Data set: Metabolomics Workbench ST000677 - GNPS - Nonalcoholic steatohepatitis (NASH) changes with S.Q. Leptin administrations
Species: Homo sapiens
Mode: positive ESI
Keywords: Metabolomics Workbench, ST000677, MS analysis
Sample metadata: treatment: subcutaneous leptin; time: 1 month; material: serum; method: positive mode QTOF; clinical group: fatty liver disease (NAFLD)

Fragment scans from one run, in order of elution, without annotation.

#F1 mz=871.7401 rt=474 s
184.0726[0.131] 811.6552[0.013] 812.5778[0.018] 813.6070[0.022] 813.6844[1.000] 871.7340[0.245]

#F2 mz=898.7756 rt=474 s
86.0976[0.029] 184.0723[0.054] 198.0872[0.016] 715.5839[0.010] 811.5859[0.007] 813.6786[0.022] 816.6412[0.010] 827.6991[0.036] 835.6728[0.006] 838.6005[0.007] 839.5795[0.022] 840.6448[0.283] 898.7717[1.000]

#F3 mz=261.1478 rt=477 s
98.9756[1.000] 99.9780[0.282] 140.0053[0.067] 141.0099[0.604] 159.0067[0.214] 159.9951[0.143] 160.0272[0.143] 200.0581[0.240]

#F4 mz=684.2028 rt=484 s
147.0646[0.010] 207.0325[0.020] 221.0837[0.038] 223.0625[0.006] 266.9990[0.017] 281.0479[0.029] 295.1037[0.013] 341.0185[0.146] 355.0679[0.125] 400.9861[0.020] 429.0887[0.261] 475.0009[0.010] 489.0589[0.011] 651.1331[0.007] 682.0165[0.007] 684.2051[1.000]

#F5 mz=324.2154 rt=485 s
86.0975[0.106] 88.1138[0.016] 149.0214[0.729] 167.1039[0.032] 195.1245[0.012] 205.0826[0.186] 205.0970[0.042] 247.1583[0.026] 279.1574[0.537] 289.2064[0.028] 307.2248[0.044] 307.2441[0.022] 324.2162[1.000]

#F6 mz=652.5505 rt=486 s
59.0633[0.052] 263.2352[0.033] 337.2578[0.023] 337.2786[0.045] 353.2715[0.058] 354.3121[0.031] 355.2816[0.243] 355.3212[0.069] 355.3398[0.051] 379.2714[0.024] 379.2846[0.149] 381.3081[0.081] 407.3160[0.077] 407.3420[0.033] 435.3555[0.108] 437.3681[0.078] 547.4620[0.230] 575.4944[0.149] 576.5792[0.050] 617.5381[0.389] 617.5717[0.103] 634.6044[0.163] 634.6467[0.062] 635.5466[0.068] 635.6041[0.042] 643.5320[0.076] 643.5609[0.047] 652.5587[1.000]

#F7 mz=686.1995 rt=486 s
149.0217[0.057] 167.0364[0.031] 221.0873[0.028] 222.0856[0.031] 223.0860[0.031] 225.0320[0.009] 279.1565[0.043] 283.0411[0.010] 295.1037[0.010] 341.0201[0.104] 342.0224[0.052] 342.9921[0.011] 343.0184[0.073] 355.0676[0.011] 355.0750[0.016] 355.0857[0.018] 356.0806[0.032] 357.0576[0.014] 357.0757[0.057] 391.2835[0.127] 408.3210[0.011] 429.0752[0.020] 429.0945[0.072] 430.0824[0.071] 430.1098[0.024] 431.0801[0.109] 431.0987[0.035] 686.2001[1.000]

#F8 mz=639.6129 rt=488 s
265.2538[0.010] 337.2724[0.028] 338.2769[0.034] 339.2896[0.251] 340.2933[0.279] 341.3037[0.035] 342.3089[0.036] 603.5333[0.031] 604.5378[1.000] 622.5485[0.073]

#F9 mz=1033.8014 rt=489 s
413.2662[0.308] 642.5795[0.037] 643.5279[1.000] 1033.8105[0.523]

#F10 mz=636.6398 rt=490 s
59.0616[0.028] 264.2709[0.354] 337.2695[0.168] 339.2800[0.054] 339.2993[0.033] 588.6102[0.018] 600.6191[0.079] 601.5239[0.331] 601.5615[0.050] 618.6160[1.000] 619.5250[0.083] 619.6014[0.072] 619.6265[0.055] 636.6387[0.911]

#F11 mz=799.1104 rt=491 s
184.0731[0.047] 250.2545[0.017] 252.2650[0.024] 264.2685[0.244] 282.2843[0.016] 354.3750[0.014] 391.2779[0.012] 588.6169[0.057] 600.6064[0.138] 602.6223[0.048] 618.6187[0.418] 618.6868[0.011] 619.6228[0.050] 636.6236[0.038] 636.6474[0.038] 780.6673[1.000] 781.6824[0.092] 781.7082[0.024] 799.1094[0.048]

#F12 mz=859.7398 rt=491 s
184.0724[0.138] 801.6821[1.000] 859.7321[0.245]

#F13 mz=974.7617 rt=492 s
264.2688[0.065] 602.6042[0.009] 614.6208[0.068] 616.6033[0.012] 632.6340[0.505] 632.7718[0.005] 650.6366[0.058] 650.6654[0.035] 794.6764[0.040] 812.6865[0.010] 823.6925[0.016] 824.6857[0.012] 914.5449[0.011] 914.5848[0.018] 914.6151[0.011] 914.6727[0.022] 916.6890[0.012] 956.7426[0.537] 974.7495[1.000]

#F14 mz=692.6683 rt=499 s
59.0620[0.054] 301.1380[0.196] 302.1469[0.119] 411.9528[0.010] 413.2665[0.399] 414.2697[0.597] 604.5901[0.006] 616.6048[0.045] 657.5308[0.009] 657.5757[0.027] 674.6630[0.022] 675.5795[0.007] 675.5960[0.010] 675.6694[0.015] 692.6658[1.000]

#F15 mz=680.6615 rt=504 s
439.2044[0.026] 495.2665[0.147] 551.3264[0.171] 607.3918[0.243] 662.6437[0.023] 663.4500[1.000] 680.6607[0.136]

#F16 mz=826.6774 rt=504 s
184.0726[0.113] 643.6143[0.011] 654.6139[0.024] 766.6002[0.006] 767.6019[0.028] 768.5817[0.009] 778.6100[0.054] 815.6975[0.239] 816.6990[0.006] 826.6710[1.000]

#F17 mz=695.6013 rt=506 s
59.0622[0.166] 323.2370[0.019] 388.2832[0.016] 454.4359[0.017] 580.5372[1.000] 593.5966[0.013] 635.4894[0.014] 654.3025[0.014] 678.4943[0.014]

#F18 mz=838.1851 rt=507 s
614.6250[0.020] 654.6136[0.685] 655.6159[0.132] 778.6080[1.000] 779.6099[0.329] 838.1877[0.160]

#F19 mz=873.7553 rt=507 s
184.0724[0.121] 814.5765[0.017] 815.7009[1.000] 873.7495[0.252]

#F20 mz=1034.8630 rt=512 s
413.2663[0.127] 644.5949[1.000] 1017.8103[0.030] 1034.8651[0.844]

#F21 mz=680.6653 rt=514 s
59.0626[0.120] 245.2273[0.018] 263.2359[0.039] 313.2761[0.013] 333.2805[0.015] 379.2896[0.020] 381.3001[0.041] 383.1400[0.011] 383.3162[0.480] 407.3153[0.635] 409.3307[0.046] 435.3377[0.011] 435.3563[0.011] 439.2016[0.031] 495.2666[0.120] 521.4600[0.058] 547.4676[0.011] 551.3312[0.162] 575.5019[0.604] 604.5942[0.024] 607.3934[0.243] 622.6166[0.020] 645.5350[0.016] 661.3273[0.013] 662.6520[0.014] 663.4521[0.938] 663.5582[0.032] 680.6640[1.000]

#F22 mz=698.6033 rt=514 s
85.1030[0.013] 133.1028[0.011] 135.1172[0.024] 147.1141[0.020] 161.1361[0.020] 165.1616[0.019] 179.1742[0.011] 189.1640[0.021] 205.1943[0.018] 233.2338[0.010] 243.2054[0.029] 257.2190[0.017] 277.2122[0.016] 294.2758[0.014] 295.2298[0.026] 295.2443[0.020] 369.3509[0.811] 580.5069[0.010] 596.4377[0.010] 662.6686[0.035] 663.5725[0.137] 663.6483[0.016] 680.6456[0.016] 680.6661[0.054] 681.4580[0.011] 698.6117[1.000]

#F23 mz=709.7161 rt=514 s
59.0617[0.409] 88.1130[1.000] 236.2357[0.126] 264.2612[0.089] 339.2914[0.101] 431.2373[0.057] 437.3626[0.086] 440.1935[0.057] 552.3246[0.193] 604.6059[0.513] 607.3954[0.101] 608.3879[0.135] 622.6016[0.136] 650.6351[0.104] 651.6454[0.139] 664.4502[0.684] 664.4904[0.193] 692.5450[0.144]

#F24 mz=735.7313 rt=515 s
59.0602[0.005] 88.1126[0.179] 184.0745[0.019] 262.2562[0.021] 280.2693[0.011] 282.2785[0.013] 339.2855[0.010] 569.4496[0.006] 610.2586[0.014] 612.6156[0.008] 630.6107[0.131] 648.6228[0.064] 675.5977[0.011] 718.5084[0.035] 718.5828[0.007] 735.7318[1.000]

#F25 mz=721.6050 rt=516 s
59.0624[0.297] 74.0981[0.038] 580.5364[0.308] 604.6024[0.035] 630.6154[0.156] 648.6283[0.063] 719.2015[0.044] 721.6050[1.000]

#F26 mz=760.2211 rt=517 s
184.0736[0.402] 185.0772[0.024] 281.0510[0.048] 282.0485[0.022] 283.0508[0.034] 341.0156[0.021] 342.0154[0.015] 355.0746[0.020] 357.0713[0.026] 415.0455[0.016] 417.0288[0.014] 429.0873[0.022] 431.0808[0.030] 503.1055[0.028] 504.0965[0.014] 505.1158[0.052] 758.1450[0.014] 760.2250[1.000]

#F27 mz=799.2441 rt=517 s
59.0630[0.042] 113.1286[0.011] 149.0223[0.049] 162.9529[0.019] 167.0381[0.008] 184.0727[0.251] 261.1400[0.035] 279.1661[0.013] 391.2839[0.246] 392.2846[0.148] 670.6360[0.049] 694.6081[0.028] 695.5682[0.051] 697.9749[0.023] 740.4699[0.070] 740.5255[0.031] 760.6013[0.114] 782.5389[0.012] 782.5623[0.076] 782.5879[0.012] 796.7101[0.021] 797.0789[0.042] 799.2527[1.000]

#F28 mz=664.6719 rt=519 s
59.0624[0.073] 267.2834[0.010] 278.2837[0.063] 279.2863[0.045] 280.2923[0.031] 284.3005[0.011] 297.2950[0.018] 327.0751[0.011] 439.2047[0.031] 440.2064[0.033] 495.2644[0.051] 496.2690[0.106] 551.3060[0.010] 551.3300[0.026] 552.3312[0.123] 606.6077[0.014] 607.3854[0.040] 608.3910[0.163] 628.6207[0.034] 629.5441[0.081] 646.6379[0.464] 647.5202[0.015] 647.5444[0.015] 647.5637[0.020] 647.6019[0.012] 647.6673[0.024] 662.5154[0.009] 664.6630[1.000]

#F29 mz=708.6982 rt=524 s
59.0622[0.070] 88.1122[0.027] 410.3384[0.009] 412.3445[0.008] 429.2493[0.017] 430.2479[0.027] 434.3271[0.013] 495.2617[0.038] 549.4558[0.012] 551.3134[0.007] 551.3408[0.017] 577.5092[0.008] 607.3843[0.050] 607.4051[0.014] 632.6238[0.009] 641.6103[0.011] 645.6349[0.011] 649.5499[0.009] 650.6835[0.010] 659.6066[0.006] 663.4509[0.113] 663.5029[0.013] 673.6399[0.013] 691.4824[0.011] 691.5864[0.006] 691.6573[0.010] 706.4147[0.010] 708.6968[1.000]

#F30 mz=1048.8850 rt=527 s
413.2652[0.104] 657.5903[0.018] 658.6132[1.000] 1045.5596[0.016] 1048.8881[0.766]

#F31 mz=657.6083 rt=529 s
239.2351[0.024] 240.2396[0.029] 355.2859[0.034] 356.2886[0.033] 369.2984[0.015] 370.3028[0.016] 383.1038[0.014] 383.3159[0.774] 384.3192[1.000] 411.3474[0.058] 412.3505[0.091] 439.3729[0.016] 440.3824[0.057] 496.4399[0.017] 524.4754[0.068] 551.5045[0.102] 552.5048[0.959] 580.5425[0.030] 592.3763[0.021] 622.5801[0.024]

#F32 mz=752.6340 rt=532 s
88.1129[0.332] 89.1137[0.016] 102.1277[0.029] 361.2687[0.041] 479.3879[0.030] 493.4366[0.016] 521.4582[0.232] 523.4681[0.050] 549.4869[1.000] 575.5078[0.052] 577.5223[0.143] 611.5515[0.033] 632.6301[0.015] 633.6244[0.039] 633.6600[0.014] 640.4905[0.017] 651.6512[0.017] 717.5874[0.055] 735.6055[0.048] 750.1453[0.021]

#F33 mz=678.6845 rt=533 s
59.0621[0.030] 59.0735[0.010] 71.0905[0.007] 127.1440[0.007] 133.0827[0.032] 221.1377[0.026] 264.2688[0.083] 291.2309[0.069] 294.3057[0.025] 309.1903[0.020] 312.3153[0.021] 379.3231[0.011] 580.5389[0.047] 580.5659[0.035] 642.6130[0.022] 643.5571[0.048] 660.6536[0.257] 660.6844[0.081] 661.4410[0.015] 661.4590[0.098] 661.4865[0.015] 661.6168[0.022] 661.6469[0.037] 661.6959[0.037] 678.6807[1.000]

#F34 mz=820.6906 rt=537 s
59.0621[0.025] 184.0745[0.050] 185.0788[0.013] 237.0397[0.020] 430.2441[0.021] 461.2829[0.015] 473.3185[0.024] 491.3470[0.017] 521.4092[0.020] 521.4343[0.015] 535.4601[0.014] 547.4349[0.027] 549.4697[0.012] 599.4853[0.015] 631.5630[0.013] 672.6125[0.030] 672.6570[0.015] 712.5570[0.016] 733.5460[0.026] 743.6195[0.071] 761.5394[0.052] 762.6085[0.077] 785.6569[0.054] 803.4552[0.023] 803.5256[0.015] 803.6780[0.101] 803.7184[0.019] 820.6956[1.000]

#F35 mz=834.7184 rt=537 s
184.0722[0.043] 221.0828[0.018] 281.0520[0.019] 355.0682[0.045] 356.0716[0.027] 357.0706[0.039] 370.3609[0.012] 417.0372[0.011] 505.0988[0.010] 521.4581[0.094] 535.4357[0.090] 537.4548[0.138] 547.4734[0.068] 549.4897[0.028] 561.4509[0.129] 563.4658[0.106] 575.5071[0.072] 579.1236[0.015] 589.4819[0.095] 591.4892[0.020] 603.5312[0.010] 617.5172[0.015] 651.5286[0.040] 774.6157[0.017] 775.5298[0.067] 791.5775[0.010] 817.6968[0.077] 834.7172[1.000]

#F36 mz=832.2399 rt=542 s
147.0641[0.007] 184.0723[0.014] 207.0340[0.005] 221.0838[0.029] 266.9984[0.008] 281.0515[0.049] 295.1066[0.007] 341.0167[0.018] 355.0708[0.169] 400.9871[0.008] 415.0339[0.018] 429.0901[0.030] 503.1107[0.029] 577.1282[0.011] 649.5142[0.016] 773.5049[0.017] 815.2059[0.007] 829.5938[0.005] 832.2413[1.000]

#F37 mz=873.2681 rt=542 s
59.0624[0.032] 184.0743[0.022] 575.4943[0.011] 587.4970[0.005] 599.4979[0.011] 785.5953[0.007] 785.6275[0.006] 786.6010[0.118] 813.4568[0.010] 814.5825[0.014] 815.6456[0.005] 815.6747[0.012] 837.7453[0.012] 841.6675[0.005] 855.7039[0.014] 855.7426[0.008] 856.6885[0.007] 873.2653[1.000]

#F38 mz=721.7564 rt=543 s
59.0625[0.053] 88.1129[0.299] 397.2739[0.287] 448.3499[0.020] 538.4959[0.035] 576.5092[0.021] 580.5338[0.070] 622.6550[0.019] 634.6444[0.147] 653.6417[0.020] 686.6230[0.030] 721.7559[1.000]

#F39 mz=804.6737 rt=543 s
88.1103[0.011] 184.0716[0.066] 301.1400[0.008] 313.2775[0.009] 413.2630[0.246] 414.2667[0.250] 489.3910[0.008] 493.4246[0.038] 505.3837[0.010] 507.3988[0.008] 521.4492[0.011] 531.4051[0.009] 545.4464[0.015] 547.4658[0.022] 549.4784[0.009] 573.4868[0.139] 575.4993[0.206] 577.5141[0.009] 601.5188[0.067] 603.5406[0.019] 621.4789[0.036] 686.6262[0.007] 686.6508[0.007] 745.4802[0.047] 787.6038[0.012] 787.6439[0.029] 802.1114[0.010] 804.6798[1.000]

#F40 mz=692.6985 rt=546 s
59.0623[0.017] 301.1416[0.314] 302.1443[0.202] 347.1742[0.010] 403.2363[0.011] 404.2363[0.018] 413.2650[0.640] 414.2694[1.000] 460.3062[0.024] 674.6568[0.013] 692.7018[0.210]

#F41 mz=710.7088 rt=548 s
59.0623[0.038] 88.1132[0.072] 237.2209[0.022] 411.3480[0.358] 437.3619[0.303] 439.3768[0.738] 465.3928[0.812] 467.4094[0.251] 493.4203[0.878] 521.4540[1.000] 549.4905[0.319] 623.6473[0.038] 647.6464[0.036] 693.6163[0.057] 708.3442[0.020] 710.7173[0.164]

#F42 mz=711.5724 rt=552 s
325.2124[0.035] 343.2247[0.117] 411.3455[0.349] 412.3504[0.423] 437.3622[0.645] 438.3654[1.000] 439.3785[0.199] 440.3800[0.345] 465.3953[0.126] 466.3963[0.244] 467.4074[0.053] 468.4129[0.099] 493.4250[0.063] 494.4290[0.167] 521.4590[0.098] 522.4589[0.301] 524.4715[0.032] 549.4866[0.165] 550.4906[0.685] 577.5198[0.143] 578.5213[0.814] 694.6040[0.056] 709.3529[0.037]

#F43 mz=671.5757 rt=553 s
133.1026[0.012] 135.1183[0.015] 147.1178[0.021] 161.1324[0.021] 165.1616[0.014] 175.1486[0.013] 203.1793[0.009] 215.1790[0.017] 219.2074[0.012] 229.1800[0.008] 243.2126[0.008] 257.2193[0.016] 259.2363[0.007] 273.2560[0.008] 287.2638[0.008] 303.2311[0.058] 314.2664[0.009] 342.3054[0.014] 367.3417[0.041] 368.1700[0.008] 369.3500[0.670] 370.3440[0.011] 393.2987[0.038] 451.4301[0.012] 636.6046[0.078] 640.6111[0.008] 640.6357[0.011] 671.5771[1.000]

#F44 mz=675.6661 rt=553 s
360.3521[0.342] 638.5851[0.013] 640.6284[1.000] 658.6423[0.045] 675.6665[0.114]

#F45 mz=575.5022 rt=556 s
81.0704[0.007] 83.0866[0.005] 123.1136[0.007] 135.1127[0.007] 149.0226[0.095] 150.0244[0.028] 205.0867[0.073] 206.0845[0.039] 239.2365[0.009] 245.2290[0.007] 265.2502[0.012] 279.1555[0.182] 280.1611[0.192] 296.1904[0.011] 297.1777[0.007] 297.1898[0.007] 319.2603[0.006] 557.4658[0.006] 557.5769[0.007] 573.6505[0.006] 575.5024[1.000]

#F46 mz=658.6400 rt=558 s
360.3520[0.155] 640.6283[1.000] 658.6432[0.139]

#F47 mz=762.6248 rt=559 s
184.0733[0.106] 263.2371[0.042] 463.3777[0.474] 465.3936[1.000] 467.4102[0.064] 488.3846[0.025] 489.3904[0.140] 491.4094[0.644] 493.4286[0.059] 517.4241[0.137] 519.4398[0.232] 521.4541[0.033] 545.4565[0.239] 547.4709[0.215] 573.4869[0.513] 575.5032[0.253] 577.5241[0.025] 578.5148[0.070] 579.5240[0.115] 601.5164[0.519] 680.6215[0.992] 702.5950[0.067] 727.6199[0.030] 745.6307[0.228] 760.2355[0.022]

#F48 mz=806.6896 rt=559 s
88.1129[0.022] 184.0704[0.031] 313.2762[0.014] 343.2614[0.016] 495.4392[0.065] 507.4097[0.008] 509.4258[0.010] 521.4599[0.021] 523.4766[0.008] 533.4214[0.034] 547.4691[0.038] 549.4857[0.128] 575.5026[0.784] 576.4977[0.012] 577.5186[0.306] 603.5372[0.120] 623.5087[0.018] 702.6052[0.080] 747.4883[0.026] 789.6550[0.063] 803.9905[0.009] 806.6877[1.000]

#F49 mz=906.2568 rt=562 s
184.0737[0.006] 207.0302[0.006] 221.0844[0.020] 281.0514[0.025] 295.1023[0.010] 341.0175[0.031] 355.0714[0.087] 415.0390[0.008] 429.0893[0.130] 503.1091[0.014] 889.2508[0.007] 906.2621[1.000]

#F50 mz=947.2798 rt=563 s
59.0624[0.027] 947.2857[1.000]

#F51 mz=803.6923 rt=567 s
59.0628[0.034] 184.0753[0.021] 301.1440[0.022] 413.2669[0.756] 505.4464[0.014] 600.5203[0.012] 687.5626[0.010] 743.6057[0.009] 743.6272[0.012] 785.6678[0.016] 785.7015[0.009] 785.7360[0.019] 785.7621[0.032] 786.6411[0.030] 803.6835[1.000]
